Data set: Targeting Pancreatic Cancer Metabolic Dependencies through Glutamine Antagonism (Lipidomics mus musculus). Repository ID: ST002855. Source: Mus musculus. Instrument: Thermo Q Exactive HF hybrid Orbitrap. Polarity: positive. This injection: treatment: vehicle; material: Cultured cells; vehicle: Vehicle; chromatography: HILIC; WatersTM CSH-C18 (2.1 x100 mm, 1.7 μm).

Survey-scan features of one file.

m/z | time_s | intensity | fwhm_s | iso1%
619.8826 | 722 | 2.3e4 | 13 | -
536.1651 | 724 | 1.5e5 | 29 | 35
764.5221 | 725 | 1.2e5 | 9 | 46
740.5220 | 725 | 2.5e4 | 20 | 51
786.5040 | 726 | 2.8e4 | 8 | 57
612.1823 | 726 | 2.2e4 | 167 | -
750.5432 | 727 | 2.2e4 | 9 | 41
933.5436 | 729 | 6.5e4 | 11 | 57
814.5726 | 729 | 4.2e4 | 9 | 47
895.5275 | 729 | 2.5e4 | 8 | -
1018.5213 | 729 | 1.4e4 | 9 | -
911.5616 | 730 | 1.4e5 | 9 | 57
629.5502 | 730 | 1.2e5 | 9 | 40
532.4698 | 730 | 8.7e4 | 9 | 30
868.5903 | 730 | 6.4e4 | 8 | 49
889.5797 | 730 | 6.2e4 | 9 | 61
492.4772 | 730 | 6.0e4 | 9 | 35
510.4878 | 730 | 5.9e4 | 9 | 36
743.5778 | 730 | 5.3e4 | 21 | -
568.5407 | 730 | 4.5e4 | 9 | 38
591.5344 | 730 | 4.1e4 | 11 | 46
873.5458 | 730 | 3.6e4 | 11 | 55
851.5638 | 730 | 2.1e4 | 8 | -
714.5068 | 730 | 1.5e4 | 9 | -
820.5249 | 730 | 1.5e4 | 5 | 79
559.4330 | 730 | 1.4e4 | 11 | -
862.5096 | 730 | 1.4e4 | 7 | 84
930.6061 | 730 | 1.3e4 | 9 | -
889.5289 | 732 | 3.8e4 | 11 | 45
554.4776 | 732 | 2.0e4 | 9 | -
840.6216 | 732 | 1.7e4 | 7 | -
746.5335 | 733 | 2.2e4 | 15 | 41
793.0527 | 734 | 1.4e4 | 8 | -
742.5747 | 736 | 1.1e5 | 24 | -
744.4938 | 736 | 5.4e4 | 8 | 42
866.6314 | 736 | 2.9e4 | 13 | -
702.5423 | 736 | 1.5e4 | 21 | -
823.5696 | 737 | 4.0e4 | 11 | 61
563.5397 | 737 | 2.0e4 | 11 | -
374.3261 | 737 | 1.9e4 | 7 | -
868.5371 | 737 | 1.6e4 | 17 | -
435.2949 | 737 | 1.6e4 | 13 | -
894.6059 | 737 | 1.5e4 | 8 | -
947.5324 | 737 | 1.4e4 | 13 | -
862.5541 | 738 | 1.3e5 | 11 | 62
726.5407 | 738 | 6.5e4 | 11 | 35
790.6062 | 738 | 4.8e4 | 9 | 39
923.4869 | 738 | 4.2e4 | 14 | 84
666.5067 | 738 | 2.4e4 | 16 | -
427.3931 | 738 | 2.2e4 | 9 | -
444.4197 | 738 | 1.8e4 | 7 | -
820.5441 | 738 | 1.8e4 | 12 | -
744.5812 | 738 | 1.7e4 | 19 | -
914.4961 | 738 | 1.5e4 | 9 | -
807.5259 | 738 | 1.4e4 | 8 | -
796.5247 | 740 | 2.2e5 | 8 | 45
838.5094 | 740 | 1.4e5 | 11 | -
1538.1114 | 740 | 9.7e4 | 5 | 92
788.5767 | 740 | 9.5e4 | 9 | 53
878.5181 | 740 | 7.4e4 | 12 | 51
856.5372 | 740 | 6.4e4 | 9 | 41
769.5588 | 740 | 4.7e4 | 8 | 105
740.5594 | 740 | 4.2e4 | 11 | 56
1516.1300 | 740 | 3.2e4 | 7 | 90
758.1999 | 740 | 2.9e4 | 13 | 47
1202.3226 | 740 | 2.9e4 | 8 | -
851.5163 | 740 | 2.8e4 | 9 | 122
757.0552 | 740 | 2.6e4 | 5 | -
944.5566 | 740 | 2.5e4 | 11 | -
985.4806 | 740 | 2.3e4 | 16 | -
500.3215 | 740 | 2.0e4 | 13 | -
1147.3270 | 740 | 1.8e4 | 7 | -
778.0445 | 740 | 1.5e4 | 11 | -
835.5040 | 740 | 1.4e4 | 13 | -
764.5554 | 740 | 1.4e4 | 21 | 66
830.5669 | 741 | 1.8e5 | 18 | 60
781.0524 | 741 | 1.7e5 | 8 | 20
900.5000 | 741 | 1.2e5 | 11 | 55
788.5434 | 741 | 1.0e5 | 11 | 47
767.5430 | 741 | 4.6e4 | 11 | 91
811.5942 | 741 | 3.8e4 | 17 | -
1159.3321 | 741 | 3.4e4 | 7 | 159
757.5708 | 741 | 3.4e4 | 12 | -
881.5013 | 741 | 3.3e4 | 9 | -
915.5448 | 741 | 3.2e4 | 18 | -
938.5397 | 741 | 2.9e4 | 11 | -
758.9441 | 741 | 2.9e4 | 9 | -
950.5069 | 741 | 2.6e4 | 16 | 69
810.5259 | 741 | 2.6e4 | 12 | -
806.0603 | 741 | 2.5e4 | 9 | -
409.3824 | 741 | 2.4e4 | 7 | -
922.4817 | 741 | 2.3e4 | 17 | -
841.5111 | 741 | 1.9e4 | 9 | -
894.5077 | 741 | 1.8e4 | 7 | -
841.0244 | 741 | 1.5e4 | 7 | -
896.4676 | 741 | 1.5e4 | 21 | -
859.5109 | 741 | 1.4e4 | 11 | -
1007.4600 | 741 | 1.4e4 | 17 | -
398.7614 | 741 | 1.4e4 | 8 | -
812.5194 | 742 | 4.5e4 | 16 | 54
839.0101 | 742 | 2.5e4 | 11 | -
1008.4640 | 742 | 1.5e4 | 11 | -
880.5906 | 744 | 3.4e4 | 9 | 61
603.5347 | 744 | 2.6e4 | 11 | -
614.5871 | 744 | 1.4e4 | 5 | -
790.5374 | 745 | 2.0e5 | 16 | 53
834.5014 | 745 | 2.6e4 | 13 | -
885.5460 | 745 | 2.3e4 | 9 | 72
714.5436 | 746 | 4.2e4 | 10 | 48
736.5274 | 746 | 2.9e4 | 8 | 48
796.5844 | 746 | 1.4e4 | 28 | -
754.5749 | 747 | 1.0e5 | 9 | 51
955.7573 | 747 | 2.2e4 | 9 | 49
740.5226 | 749 | 3.8e4 | 10 | 50
782.5709 | 749 | 1.8e4 | 7 | 75
858.5229 | 749 | 1.4e4 | 8 | -
814.5590 | 750 | 1.1e5 | 10 | 45
849.5851 | 750 | 8.8e4 | 13 | 56
836.5403 | 750 | 4.9e4 | 10 | -
768.5900 | 750 | 4.9e4 | 9 | 40
916.5481 | 750 | 1.8e4 | 17 | -
846.5397 | 750 | 1.6e4 | 20 | -
776.5431 | 751 | 1.1e5 | 12 | 43
871.5672 | 751 | 4.8e4 | 13 | 52
589.5554 | 751 | 4.6e4 | 16 | 53
893.5495 | 751 | 2.3e4 | 13 | -
866.6117 | 751 | 2.2e4 | 14 | 54
852.5026 | 751 | 1.7e4 | 13 | -
794.6177 | 751 | 1.5e4 | 12 | -
792.6111 | 753 | 1.0e5 | 10 | -
798.5254 | 753 | 2.9e4 | 10 | 44
917.5496 | 753 | 2.6e4 | 10 | 62
752.5570 | 753 | 2.3e4 | 13 | 44
717.5906 | 753 | 2.1e4 | 14 | 54
820.5071 | 753 | 1.5e4 | 13 | -
730.5746 | 754 | 1.9e5 | 10 | 40
873.5855 | 754 | 8.2e4 | 9 | 56
748.5280 | 754 | 5.0e4 | 16 | 46
895.5679 | 754 | 4.0e4 | 9 | 61
890.6116 | 754 | 3.5e4 | 9 | 48
613.5556 | 755 | 4.1e4 | 9 | 56
894.5523 | 755 | 1.9e4 | 14 | -
597.9364 | 757 | 1.7e5 | 7 | 20
555.8892 | 757 | 1.6e5 | 7 | 13
535.8834 | 757 | 9.9e4 | 7 | 10
578.9054 | 757 | 8.5e4 | 7 | -
785.5308 | 757 | 5.5e4 | 10 | 38
743.5470 | 757 | 5.4e4 | 9 | 49
825.5404 | 757 | 4.4e4 | 10 | 41
553.8940 | 757 | 3.8e4 | 7 | -
619.9185 | 757 | 3.8e4 | 10 | -
554.9056 | 757 | 3.2e4 | 5 | -
595.9312 | 757 | 3.2e4 | 8 | -
619.8822 | 757 | 3.0e4 | 6 | -
728.0743 | 757 | 2.8e4 | 6 | -
595.9418 | 757 | 2.4e4 | 6 | -
536.5036 | 758 | 1.4e5 | 9 | 36
812.5504 | 758 | 1.4e5 | 10 | 39
594.5567 | 758 | 9.6e4 | 9 | 35
847.5214 | 758 | 5.2e4 | 9 | 43
803.5589 | 758 | 3.3e4 | 10 | 59
742.5357 | 758 | 2.8e4 | 9 | -
870.5080 | 758 | 2.6e4 | 8 | 41
802.5573 | 758 | 1.7e4 | 12 | -
770.0617 | 758 | 1.6e4 | 6 | -
574.4593 | 758 | 1.5e4 | 9 | -
894.6057 | 758 | 1.4e4 | 10 | -
720.5539 | 759 | 2.0e5 | 12 | 41
558.4854 | 759 | 1.5e5 | 10 | 36
518.4930 | 759 | 9.9e4 | 9 | 41
856.5826 | 759 | 3.8e4 | 16 | 50
697.4781 | 759 | 2.9e4 | 20 | 48
754.0622 | 759 | 2.3e4 | 9 | 47
897.5283 | 759 | 2.2e4 | 10 | 45
692.5233 | 760 | 7.9e4 | 18 | 52
577.5188 | 760 | 2.9e4 | 14 | 35
719.4602 | 762 | 1.5e4 | 21 | -
780.5895 | 763 | 1.0e5 | 12 | 49
682.5618 | 763 | 5.9e4 | 9 | 48
738.5282 | 763 | 4.0e4 | 9 | 41
792.5127 | 763 | 1.8e4 | 13 | -
520.5090 | 763 | 1.8e4 | 8 | -
700.2346 | 763 | 1.7e4 | 16 | -
807.5327 | 763 | 1.6e4 | 10 | 39
762.5426 | 763 | 1.4e4 | 12 | 64
748.5491 | 764 | 1.2e5 | 12 | 44
770.5305 | 766 | 3.6e4 | 12 | 48
740.5593 | 767 | 4.4e4 | 9 | 56
965.2970 | 767 | 2.5e4 | 9 | 86
924.2701 | 768 | 4.4e4 | 9 | 79
704.5591 | 770 | 1.7e5 | 10 | 44
792.6112 | 770 | 1.5e5 | 12 | 49
768.4914 | 770 | 3.4e4 | 9 | 46
734.4711 | 770 | 3.3e4 | 10 | 38
736.5854 | 770 | 2.7e4 | 8 | 33
710.5121 | 770 | 2.4e4 | 9 | 41
746.5102 | 771 | 6.0e4 | 9 | 48
712.4891 | 771 | 5.8e4 | 10 | 42
814.5930 | 771 | 2.7e4 | 13 | 49
806.6052 | 772 | 2.9e4 | 9 | 49
